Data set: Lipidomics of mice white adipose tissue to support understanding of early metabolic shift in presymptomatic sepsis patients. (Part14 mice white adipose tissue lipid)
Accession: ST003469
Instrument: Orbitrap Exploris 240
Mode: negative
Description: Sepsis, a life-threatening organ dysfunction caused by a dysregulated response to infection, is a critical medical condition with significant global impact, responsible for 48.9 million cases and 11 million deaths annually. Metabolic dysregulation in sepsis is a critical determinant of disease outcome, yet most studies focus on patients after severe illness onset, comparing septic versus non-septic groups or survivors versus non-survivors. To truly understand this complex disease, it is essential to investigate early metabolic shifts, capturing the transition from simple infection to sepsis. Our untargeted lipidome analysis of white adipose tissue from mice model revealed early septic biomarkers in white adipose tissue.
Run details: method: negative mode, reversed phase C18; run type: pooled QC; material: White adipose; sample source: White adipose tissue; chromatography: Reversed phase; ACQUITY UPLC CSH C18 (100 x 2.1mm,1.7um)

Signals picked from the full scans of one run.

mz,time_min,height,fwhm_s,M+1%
1038.080,7.25,3.7e5,7,80
1045.171,7.26,4.0e5,31,-
966.102,7.27,8.2e5,14,-
1043.173,7.27,4.6e5,34,-
297.047,7.28,1.3e6,20,-
762.507,7.29,3.4e6,8,52
371.066,7.29,9.7e5,18,33
976.132,7.29,8.7e5,12,89
1027.231,7.29,8.4e5,6,92
956.517,7.29,6.4e5,8,60
1095.219,7.29,4.6e5,7,102
1024.504,7.29,3.4e5,9,60
894.547,7.31,1.1e6,9,53
816.530,7.31,3.5e5,8,58
978.133,7.32,9.8e5,10,71
889.251,7.32,4.3e5,6,85
803.196,7.33,2.3e6,20,72
206.973,7.34,3.5e6,12,5
670.481,7.34,8.9e5,13,45
221.025,7.34,5.4e5,11,-
871.183,7.35,4.3e5,10,65
967.174,7.37,6.8e5,10,95
210.950,7.37,6.1e5,14,-
256.955,7.37,4.7e5,14,-
720.497,7.38,6.7e5,13,50
746.512,7.38,4.7e5,9,-
1081.156,7.38,3.4e5,12,82
219.845,7.39,5.1e5,13,-
902.115,7.39,3.8e5,11,-
221.842,7.39,3.4e5,12,-
215.868,7.40,3.8e5,10,-
1044.172,7.45,4.6e5,31,-
912.029,7.45,4.6e5,5,65
749.580,7.46,9.5e5,8,47
982.088,7.47,5.8e5,8,-
931.107,7.48,1.0e6,10,-
860.184,7.48,1.0e6,10,-
942.021,7.48,6.0e5,7,72
203.082,7.48,5.5e5,13,-
1001.094,7.48,5.0e5,6,-
945.081,7.48,4.9e5,6,-
960.049,7.49,2.0e6,7,72
968.085,7.49,1.8e6,9,98
958.053,7.49,1.4e6,8,-
959.053,7.49,1.4e6,7,-
920.082,7.49,1.1e6,8,78
861.182,7.49,1.1e6,10,77
892.173,7.49,8.6e5,8,-
747.515,7.49,8.1e5,9,47
673.098,7.49,8.0e5,8,49
861.548,7.49,5.3e5,7,58
916.111,7.49,4.5e5,5,-
909.152,7.49,3.8e5,5,-
1000.089,7.49,3.8e5,7,-
788.523,7.50,2.6e6,9,59
655.090,7.50,9.4e5,6,30
811.128,7.50,7.8e5,8,70
201.071,7.50,4.7e5,8,-
567.087,7.50,4.1e5,8,-
653.087,7.51,2.3e6,8,-
859.184,7.51,1.4e6,10,-
946.085,7.51,3.3e5,8,-
852.575,7.52,3.5e6,10,54
671.100,7.52,1.7e6,7,56
203.087,7.52,1.5e6,13,-
952.051,7.52,1.2e6,9,76
908.147,7.52,9.4e5,8,-
580.495,7.52,7.7e5,7,-
581.497,7.52,5.0e5,5,-
887.109,7.52,4.5e5,8,-
745.250,7.52,3.8e5,5,-
894.157,7.53,2.8e6,9,-
810.527,7.53,2.0e6,9,-
954.050,7.53,1.4e6,8,55
930.114,7.53,1.3e6,10,-
745.067,7.53,1.0e6,7,-
938.103,7.53,9.3e5,12,40
944.022,7.53,6.9e5,8,65
946.157,7.53,6.5e5,9,-
853.134,7.53,6.3e5,8,72
521.083,7.53,5.5e5,10,46
203.074,7.53,5.1e5,12,-
858.187,7.53,3.5e5,11,-
953.121,7.54,1.7e6,23,86
654.087,7.54,1.3e6,8,-
964.082,7.54,8.5e5,8,49
983.089,7.54,6.3e5,9,82
919.207,7.54,3.6e5,3,-
811.531,7.57,1.0e6,9,-
855.134,7.57,4.9e5,10,70
962.082,7.58,1.1e6,7,96
854.522,7.58,3.5e5,14,-
870.546,7.59,1.9e6,10,52
685.151,7.59,1.2e6,9,59
655.067,7.59,3.7e5,3,53
938.533,7.60,4.7e5,10,-
1013.087,7.61,3.9e5,5,-
967.175,7.62,7.6e5,7,81
878.121,7.62,6.8e5,6,-
834.565,7.62,6.6e5,10,50
877.118,7.62,5.7e5,5,-
1000.503,7.62,5.6e5,10,57
687.149,7.62,5.5e5,9,59
641.106,7.63,1.0e6,7,56
932.517,7.63,9.9e5,10,54
792.532,7.63,6.1e5,10,-
944.066,7.63,5.2e5,8,-
373.045,7.63,4.2e5,11,-
828.196,7.63,3.6e5,8,-
1157.167,7.63,3.4e5,9,-
668.200,7.63,3.3e5,7,-
876.158,7.64,3.2e6,9,44
505.051,7.64,2.1e6,7,46
757.191,7.64,2.1e6,7,75
829.194,7.64,1.6e6,8,74
445.084,7.64,1.6e6,8,40
952.097,7.64,1.1e6,8,-
847.087,7.64,9.1e5,7,-
798.163,7.64,8.5e5,7,40
879.118,7.64,6.7e5,8,49
850.084,7.64,5.3e5,6,-
857.122,7.64,4.8e5,12,85
668.067,7.64,4.8e5,5,-
669.064,7.64,4.0e5,5,-
658.482,7.64,3.3e5,8,42
1014.089,7.65,3.8e5,7,-
820.189,7.66,2.3e6,7,75
872.186,7.66,2.0e6,5,-
900.120,7.66,1.0e6,9,84
891.090,7.66,6.8e5,7,-
668.216,7.66,4.1e5,7,-
797.164,7.67,2.0e6,8,-
849.083,7.67,7.9e5,7,-
916.166,7.67,6.8e5,9,80
848.087,7.69,7.0e5,8,-
942.069,7.69,4.8e5,8,81
836.542,7.69,3.7e5,8,-
897.081,7.70,2.3e6,7,43
890.090,7.70,8.8e5,8,-
688.492,7.70,7.3e5,9,47
971.100,7.71,3.4e5,9,88
210.950,7.73,4.0e5,15,-
256.955,7.73,3.5e5,16,-
206.973,7.74,2.0e6,18,-
708.497,7.74,7.5e5,9,45
219.845,7.74,3.9e5,14,-
966.103,7.75,7.1e5,12,76
976.132,7.76,5.5e5,8,73
844.032,7.77,6.8e5,9,58
842.034,7.77,5.4e5,8,65
847.165,7.77,5.1e5,9,-
852.063,7.79,2.3e6,8,77
872.119,7.79,1.6e6,7,71
862.092,7.81,3.4e6,8,70
854.061,7.81,2.7e6,9,59
935.104,7.82,1.1e6,8,-
941.160,7.82,8.8e5,9,58
867.087,7.82,4.1e5,7,26
958.533,7.82,3.9e5,12,61
897.565,7.82,3.7e5,12,37
815.176,7.83,9.9e5,10,80
804.106,7.84,2.5e6,13,77
1008.149,7.84,1.7e6,10,91
786.528,7.84,1.4e6,10,41
951.178,7.84,9.1e5,7,39
956.149,7.84,4.0e5,7,80
803.105,7.85,3.1e6,13,-
932.103,7.85,2.4e6,8,-
922.076,7.85,2.1e6,8,85
1030.046,7.85,1.3e6,7,61
1028.048,7.85,1.2e6,7,86
896.562,7.85,8.3e5,10,-
960.052,7.85,8.1e5,8,64
929.132,7.85,7.3e5,10,78
1020.017,7.85,5.7e5,8,76
1018.018,7.85,4.7e5,8,87
1038.077,7.86,1.1e6,8,84
903.155,7.86,1.1e6,7,74
897.188,7.86,1.0e6,8,90
1011.130,7.86,8.2e5,8,55
1007.148,7.87,1.9e6,12,-
896.187,7.87,9.6e5,7,-
958.060,7.87,6.7e5,12,84
969.094,7.87,5.7e5,13,-
936.104,7.87,5.1e5,10,-
806.494,7.87,4.4e5,6,39
962.053,7.88,3.9e5,7,49
764.545,7.88,3.5e5,5,65
1050.151,7.92,3.3e6,20,83
1027.155,7.95,1.1e6,8,52
714.508,7.95,9.6e5,7,41
940.165,7.96,1.5e6,8,-
863.162,7.96,1.5e6,17,-
304.914,7.96,1.2e6,18,-
877.124,7.96,1.0e6,8,75
967.173,7.96,8.1e5,10,-
1026.162,7.96,7.1e5,5,-
746.512,7.96,6.4e5,6,-
440.888,7.96,4.7e5,6,-
1104.136,7.96,4.2e5,4,-
